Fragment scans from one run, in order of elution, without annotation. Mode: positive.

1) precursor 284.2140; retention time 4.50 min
159.0702, 999 / 198.0931, 586 / 175.0642, 511 / 186.0576, 511 / 172.0785, 443 / 184.0795, 256 / 174.0599, 205 / 160.0745, 188 / 188.0716, 165 / 183.0684, 157 /
158.0624, 150 / 146.0603, 144 / 185.0853, 121 / 212.1086, 80 / 200.1184, 79 / 147.0741, 70 / 156.0792, 63 / 173.0889, 56

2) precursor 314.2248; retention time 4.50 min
159.0695, 999 / 184.0768, 790 / 312.1971, 507 / 172.0765, 400 / 188.0704, 390 / 175.0627, 375 / 146.0609, 356 / 160.0752, 351 / 176.0709, 351 / 158.0625, 288 /
198.0892, 253 / 232.1684, 214 / 186.0924, 200 / 212.1050, 190 / 159.1599, 175 / 162.0467, 166 / 170.1007, 166 / 213.1139, 166

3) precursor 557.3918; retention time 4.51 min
270.1875, 999 / 272.2027, 619 / 284.2034, 224 / 271.1922, 220 / 288.1947, 200 / 285.2047, 163 / 289.2047, 97 / 273.2139, 74 / 159.0715, 70 / 185.0892, 56 /
286.1873, 54 / 287.1811, 42 / 230.0561, 38 / 351.1442, 34 / 368.0890, 34 / 394.7739, 32 / 172.0765, 31 / 277.2061, 29

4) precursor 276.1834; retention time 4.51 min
274.1884, 999 / 273.2063, 615 / 175.0651, 605 / 188.0736, 189 / 160.0717, 171 / 173.0827, 137 / 147.0703, 131 / 176.0672, 87 / 159.0723, 85 / 146.0635, 68 /
202.0914, 42 / 172.0765, 42 / 189.0751, 42 / 174.0850, 34 / 186.0891, 26 / 161.0809, 26 / 148.0749, 24 / 244.1082, 22

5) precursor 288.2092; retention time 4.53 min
175.0653, 999 / 159.0702, 819 / 286.1845, 483 / 188.0740, 330 / 186.0845, 275 / 172.0777, 258 / 162.0558, 219 / 176.0697, 211 / 146.0629, 182 / 147.0698, 142 /
160.0721, 98 / 202.0831, 97 / 270.1854, 76 / 198.0916, 68 / 189.0774, 62 / 174.0584, 57 / 158.0619, 55 / 214.1212, 51

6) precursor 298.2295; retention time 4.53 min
172.0779, 999 / 159.0709, 900 / 173.0835, 278 / 296.2035, 174 / 160.0756, 127 / 184.0748, 95 / 186.0917, 88 / 183.0690, 79 / 212.1080, 70 / 185.0870, 69 /
198.0956, 61 / 158.0610, 57 / 161.0793, 37 / 177.0446, 36 / 210.0892, 30 / 155.1487, 28 / 145.0534, 25 / 216.1065, 25

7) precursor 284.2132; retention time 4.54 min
159.0698, 999 / 175.0637, 723 / 186.0609, 723 / 198.0943, 372 / 172.0787, 365 / 184.0755, 316 / 147.0692, 252 / 160.0763, 196 / 199.0994, 193 / 214.0972, 191 /
146.0626, 179 / 188.0707, 167 / 176.0707, 160 / 174.0602, 144 / 173.0869, 132 / 202.0852, 122 / 183.0781, 120 / 242.1849, 115

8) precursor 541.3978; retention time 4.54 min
272.2031, 999 / 270.1871, 573 / 271.1892, 148 / 273.2043, 125

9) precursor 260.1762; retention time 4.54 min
175.0642, 999 / 147.0676, 197 / 188.0731, 143 / 186.0575, 128 / 189.0799, 90 / 176.0622, 77 / 146.0579, 56 / 174.9392, 50 / 204.0926, 45 / 104.0510, 36 /
202.0852, 36 / 172.9553, 35 / 213.9053, 35 / 187.9878, 30 / 162.0514, 29

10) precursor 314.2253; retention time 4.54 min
184.0786, 999 / 159.0696, 849 / 175.0637, 583 / 188.0738, 554 / 172.0765, 525 / 162.0577, 410 / 185.0803, 381 / 158.0662, 369 / 312.1973, 364 / 146.0613, 329 /
198.0971, 266 / 272.2090, 242 / 196.0747, 231 / 201.1168, 231 / 186.0900, 225 / 296.2148, 219 / 228.1456, 208 / 176.0701, 196

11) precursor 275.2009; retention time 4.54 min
273.2068, 999 / 272.2028, 404 / 159.0703, 291 / 160.0730, 147 / 172.0771, 146 / 173.0810, 106

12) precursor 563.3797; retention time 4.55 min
272.2027, 999 / 273.2067, 604 / 294.1883, 502 / 289.2017, 420 / 288.1957, 220 / 290.1951, 133 / 159.0713, 102 / 274.1998, 96 / 270.1937, 82 / 292.1469, 79 /
287.2060, 76 / 295.8576, 76 / 325.9572, 71 / 275.1191, 68 / 291.1949, 62 / 272.1143, 54 / 310.9893, 54 / 298.2175, 51

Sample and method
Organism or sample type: Pseudomonas aeruginosa
Acquired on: microTOF LC
Run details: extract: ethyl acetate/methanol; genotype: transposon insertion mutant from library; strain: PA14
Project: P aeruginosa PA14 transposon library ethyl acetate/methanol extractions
